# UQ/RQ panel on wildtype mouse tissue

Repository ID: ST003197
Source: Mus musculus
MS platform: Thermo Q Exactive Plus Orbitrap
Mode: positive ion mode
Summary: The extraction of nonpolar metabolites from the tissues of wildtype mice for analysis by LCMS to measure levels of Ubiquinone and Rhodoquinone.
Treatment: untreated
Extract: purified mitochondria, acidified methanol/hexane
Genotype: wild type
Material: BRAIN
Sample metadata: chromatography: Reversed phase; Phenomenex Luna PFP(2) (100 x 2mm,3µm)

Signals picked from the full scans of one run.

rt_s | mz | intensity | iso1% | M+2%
102 | 775.035 | 4.3e4 | - | -
102 | 861.515 | 8.0e4 | - | -
102 | 776.043 | 5.5e4 | - | -
102 | 759.065 | 5.2e4 | - | -
102 | 772.072 | 5.7e4 | - | -
102 | 817.542 | 5.5e4 | - | -
102 | 848.568 | 9.6e4 | - | -
102 | 833.240 | 4.3e4 | - | -
103 | 758.221 | 8.8e4 | - | -
103 | 830.558 | 7.4e4 | - | -
103 | 788.047 | 5.7e4 | 76 | -
103 | 824.623 | 5.5e4 | - | -
103 | 852.500 | 9.6e4 | - | -
103 | 805.562 | 5.3e4 | - | -
103 | 943.488 | 4.1e4 | - | -
103 | 828.561 | 1.1e5 | - | -
103 | 861.515 | 8.1e4 | - | -
103 | 814.669 | 9.5e4 | - | -
103 | 842.575 | 5.7e4 | - | -
103 | 831.549 | 4.4e4 | - | -
103 | 748.582 | 1.5e5 | - | -
103 | 868.486 | 4.8e4 | - | -
103 | 931.507 | 4.6e4 | - | -
104 | 880.512 | 7.2e4 | - | -
104 | 866.510 | 4.2e4 | - | -
104 | 825.477 | 4.1e4 | - | -
104 | 862.511 | 1.1e5 | - | -
104 | 912.552 | 5.9e4 | - | -
104 | 820.585 | 8.4e4 | - | -
104 | 941.485 | 5.5e4 | - | -
104 | 944.488 | 4.7e4 | - | -
104 | 817.544 | 4.9e4 | - | -
104 | 892.485 | 6.7e4 | - | -
104 | 735.846 | 6.1e4 | - | -
104 | 942.487 | 4.3e4 | - | -
104 | 861.491 | 9.2e4 | - | -
104 | 852.501 | 8.1e4 | - | -
104 | 893.454 | 6.5e4 | - | -
104 | 868.503 | 5.0e4 | - | -
105 | 863.507 | 1.2e5 | 65 | -
105 | 814.687 | 9.0e4 | - | -
105 | 874.493 | 8.4e4 | - | -
105 | 886.556 | 7.9e4 | - | -
105 | 877.545 | 7.6e4 | 72 | -
105 | 804.569 | 1.1e5 | - | -
105 | 759.070 | 4.3e4 | - | -
105 | 850.562 | 9.5e4 | - | -
105 | 881.513 | 7.0e4 | - | -
105 | 894.472 | 4.7e4 | - | -
105 | 861.494 | 9.9e4 | - | -
105 | 864.506 | 8.6e4 | - | -
105 | 818.534 | 7.4e4 | - | -
105 | 802.563 | 7.9e4 | - | -
105 | 893.471 | 6.0e4 | - | -
106 | 825.476 | 4.4e4 | - | -
106 | 721.555 | 7.1e4 | - | -
106 | 892.473 | 5.4e4 | - | -
106 | 821.586 | 4.4e4 | - | -
106 | 742.534 | 4.2e4 | - | -
106 | 849.553 | 4.7e4 | - | -
106 | 772.576 | 1.2e5 | - | -
106 | 760.957 | 8.6e4 | 46 | -
106 | 817.548 | 5.7e4 | - | -
106 | 853.493 | 7.1e4 | - | -
106 | 773.554 | 5.5e4 | - | -
107 | 848.568 | 7.7e4 | - | -
107 | 824.620 | 4.7e4 | - | -
107 | 775.037 | 4.7e4 | - | -
107 | 776.043 | 4.3e4 | - | -
107 | 852.491 | 7.4e4 | - | -
107 | 880.514 | 7.2e4 | - | -
107 | 822.555 | 7.0e4 | - | -
107 | 749.589 | 6.0e4 | - | -
107 | 802.573 | 7.4e4 | - | -
107 | 692.518 | 4.0e4 | - | -
108 | 861.492 | 8.5e4 | - | -
108 | 842.571 | 5.4e4 | - | -
108 | 604.538 | 8.4e4 | - | -
108 | 828.568 | 7.7e4 | - | -
108 | 735.846 | 6.6e4 | - | -
108 | 892.490 | 6.1e4 | - | -
108 | 780.053 | 5.8e4 | - | -
108 | 749.577 | 5.8e4 | - | -
108 | 797.591 | 9.5e4 | - | -
108 | 911.559 | 6.9e4 | - | -
109 | 721.564 | 9.6e4 | - | -
109 | 864.519 | 7.3e4 | - | -
109 | 820.585 | 1.1e5 | - | -
109 | 880.510 | 6.1e4 | - | -
109 | 818.540 | 6.7e4 | - | -
109 | 891.461 | 5.3e4 | - | -
109 | 848.560 | 9.5e4 | - | -
109 | 749.589 | 6.1e4 | - | -
109 | 912.545 | 5.6e4 | - | -
109 | 761.039 | 5.6e4 | - | -
109 | 789.042 | 4.6e4 | - | -
109 | 862.526 | 7.5e4 | - | -
109 | 918.541 | 5.1e4 | - | -
110 | 928.587 | 5.6e4 | - | -
110 | 878.541 | 5.1e4 | - | -
